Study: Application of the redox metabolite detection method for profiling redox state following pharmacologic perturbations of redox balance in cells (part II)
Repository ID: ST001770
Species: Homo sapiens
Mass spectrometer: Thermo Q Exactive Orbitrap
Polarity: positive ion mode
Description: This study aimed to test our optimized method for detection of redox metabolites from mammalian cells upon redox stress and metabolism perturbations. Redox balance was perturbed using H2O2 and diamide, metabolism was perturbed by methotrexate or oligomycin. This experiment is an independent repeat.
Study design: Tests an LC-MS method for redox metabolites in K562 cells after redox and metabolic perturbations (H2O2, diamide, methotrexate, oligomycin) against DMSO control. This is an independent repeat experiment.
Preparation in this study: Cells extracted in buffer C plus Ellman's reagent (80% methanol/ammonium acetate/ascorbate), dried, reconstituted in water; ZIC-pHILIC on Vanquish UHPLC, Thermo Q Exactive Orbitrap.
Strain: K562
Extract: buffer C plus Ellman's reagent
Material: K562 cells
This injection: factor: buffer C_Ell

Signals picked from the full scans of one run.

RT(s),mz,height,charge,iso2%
494,245.113,2.3e5,-,-
494,395.132,2.3e5,-,-
494,565.055,1.4e5,-,-
494,172.096,9.9e4,-,-
494,539.031,8.0e4,-,-
494,426.245,7.1e4,-,-
494,155.107,7.0e4,-,-
494,344.227,6.8e4,-,-
494,82.014,6.6e4,-,-
494,545.048,6.5e4,-,-
496,120.011,2.6e5,-,-
496,260.123,2.2e5,-,-
496,357.964,1.9e5,-,-
496,365.050,1.4e5,-,-
496,428.123,1.4e5,-,-
496,610.183,9.3e4,-,-
496,127.050,8.6e4,-,-
496,334.139,7.7e4,-,-
496,116.107,7.2e4,-,-
496,348.070,6.6e4,-,-
496,466.175,6.6e4,-,-
496,460.269,4.9e4,-,-
498,272.999,6.2e5,-,-
498,254.069,4.2e5,-,-
498,90.055,3.7e5,-,-
498,211.947,3.3e5,-,-
498,262.128,3.2e5,-,-
498,70.777,2.5e5,-,-
498,358.957,2.1e5,-,-
498,70.776,1.6e5,-,-
498,332.075,1.4e5,-,-
498,256.092,1.3e5,-,-
498,185.968,1.2e5,-,-
498,301.978,1.0e5,-,-
498,531.052,1.0e5,-,-
498,183.965,9.3e4,-,-
498,79.750,8.5e4,-,-
498,274.995,7.6e4,-,-
498,174.992,7.0e4,-,-
498,178.123,6.8e4,-,-
498,172.169,5.8e4,-,-
500,229.957,6.1e5,-,-
500,318.985,5.6e5,-,-
500,319.024,5.1e5,-,-
500,318.989,4.9e5,-,-
500,625.738,3.3e5,1,-
500,641.011,2.7e5,-,-
500,106.086,2.5e5,-,-
500,260.160,2.0e5,-,-
500,322.997,1.7e5,-,-
500,165.996,1.4e5,-,-
500,391.128,1.3e5,-,-
500,101.107,1.1e5,-,-
500,325.007,1.1e5,-,-
500,185.165,9.9e4,-,-
500,391.218,8.5e4,-,-
500,399.250,8.4e4,-,-
500,532.384,8.4e4,-,-
500,664.461,7.4e4,-,-
500,434.334,6.8e4,-,-
502,282.118,8.1e5,1,-
502,552.075,3.3e5,-,-
502,129.066,1.8e5,-,-
502,235.092,1.7e5,-,-
502,330.128,1.3e5,-,-
502,212.083,1.1e5,-,-
502,526.043,9.9e4,-,-
502,251.185,9.0e4,-,-
502,223.092,6.8e4,-,-
502,227.175,5.0e4,-,-
505,339.264,9.8e5,-,-
505,284.196,7.9e5,1,-
505,241.129,6.1e5,-,-
505,264.107,4.3e5,-,-
505,702.948,3.0e5,-,-
505,474.256,2.7e5,-,-
505,252.144,2.6e5,-,-
505,344.994,2.0e5,-,-
505,397.978,1.9e5,-,-
505,147.076,1.8e5,-,-
505,210.089,1.7e5,-,-
505,521.013,1.5e5,-,-
505,405.188,1.4e5,-,-
505,189.087,1.4e5,-,-
505,234.108,1.2e5,-,-
505,190.071,1.1e5,-,-
505,358.233,1.0e5,-,-
505,248.137,1.0e5,-,-
505,159.117,9.3e4,-,-
505,674.948,7.5e4,-,-
505,167.107,6.1e4,-,-
507,255.118,1.1e6,-,-
507,146.081,8.9e5,-,-
507,286.139,6.5e5,-,-
507,219.097,4.9e5,-,-
507,286.149,3.7e5,-,-
507,256.139,2.8e5,-,-
507,383.399,2.8e5,-,-
507,626.239,2.5e5,-,-
507,294.118,2.4e5,-,-
507,192.086,2.4e5,-,-
507,236.113,2.0e5,-,-
507,221.042,1.9e5,-,-
507,298.096,1.8e5,-,-
507,290.123,1.4e5,-,-
507,382.122,1.3e5,-,-
507,142.086,1.3e5,-,-
507,382.001,1.3e5,-,-
507,366.058,1.2e5,-,-
507,696.937,1.0e5,-,-
509,362.969,1.1e6,-,-
509,129.055,1.0e6,-,-
509,187.108,1.0e6,-,-
509,233.063,8.0e5,-,-
509,238.092,8.0e5,-,-
509,147.065,7.2e5,-,-
509,337.160,6.5e5,-,-
509,147.029,4.8e5,-,-
509,192.065,4.6e5,-,-
509,210.097,4.3e5,-,-
509,159.051,4.3e5,-,-
509,351.158,4.0e5,-,-
509,200.113,3.8e5,-,-
509,299.135,3.6e5,-,-
509,111.044,3.3e5,-,-
509,215.016,3.2e5,-,-
509,346.124,3.0e5,-,-
509,167.034,2.8e5,-,-
509,202.035,2.8e5,-,-
509,228.107,2.0e5,-,-
509,181.033,1.9e5,-,-
509,161.096,1.9e5,-,-
509,330.058,1.7e5,-,-
509,122.096,1.7e5,-,-
509,260.171,1.6e5,-,-
509,634.743,1.4e5,-,-
509,234.185,1.3e5,-,-
509,391.284,1.2e5,-,-
509,150.058,1.2e5,-,-
509,160.043,1.2e5,-,-
509,248.113,1.2e5,-,-
509,235.169,1.1e5,-,-
509,152.057,1.1e5,-,-
509,732.552,1.0e5,-,-
509,174.076,9.2e4,-,-
511,209.077,1.0e6,-,-
511,156.029,8.7e5,-,-
511,191.103,7.3e5,-,-
511,144.029,6.8e5,-,-
511,148.060,6.3e5,-,-
511,257.066,6.1e5,-,-
511,513.126,5.9e5,-,-
511,563.111,5.7e5,1,-
511,178.071,5.6e5,-,-
511,111.008,4.6e5,-,-
511,223.081,4.1e5,-,-
511,233.026,3.5e5,-,-
511,230.113,3.2e5,-,-
511,302.070,3.0e5,-,-
511,226.180,3.0e5,-,-
511,360.139,3.0e5,-,-
511,389.056,2.8e5,-,-
511,99.044,2.6e5,-,-
511,228.196,2.3e5,-,-
511,128.034,2.3e5,-,-
511,157.013,2.1e5,-,-
511,196.081,1.6e5,-,-
511,173.056,1.6e5,-,-
511,89.034,1.5e5,-,-
511,162.040,1.4e5,-,-
511,244.190,1.4e5,-,-
511,244.118,1.4e5,-,-
511,87.044,1.3e5,-,-
511,160.060,1.2e5,-,-
511,462.146,1.2e5,-,-
511,308.121,1.1e5,-,-
513,285.046,1.1e6,-,-
513,444.056,1.0e6,-,-
513,144.065,1.0e6,-,-
513,342.044,9.3e5,-,-
513,177.043,8.3e5,-,-
513,179.040,8.2e5,-,-
513,448.050,8.1e5,-,-
513,499.057,8.0e5,-,-
513,287.043,7.5e5,-,-
513,719.057,7.4e5,-,-
513,292.102,7.4e5,-,-
513,283.049,7.1e5,-,-
513,497.059,6.5e5,-,-
513,194.085,6.4e5,-,-
513,501.053,5.6e5,-,-
513,393.050,5.5e5,-,-
513,231.097,5.3e5,-,-
513,442.059,4.8e5,-,-
513,391.053,4.5e5,-,-
513,264.053,4.5e5,-,-
513,503.051,3.4e5,-,-
513,707.075,3.3e5,-,-
513,395.047,3.0e5,-,-
513,450.048,2.9e5,-,-
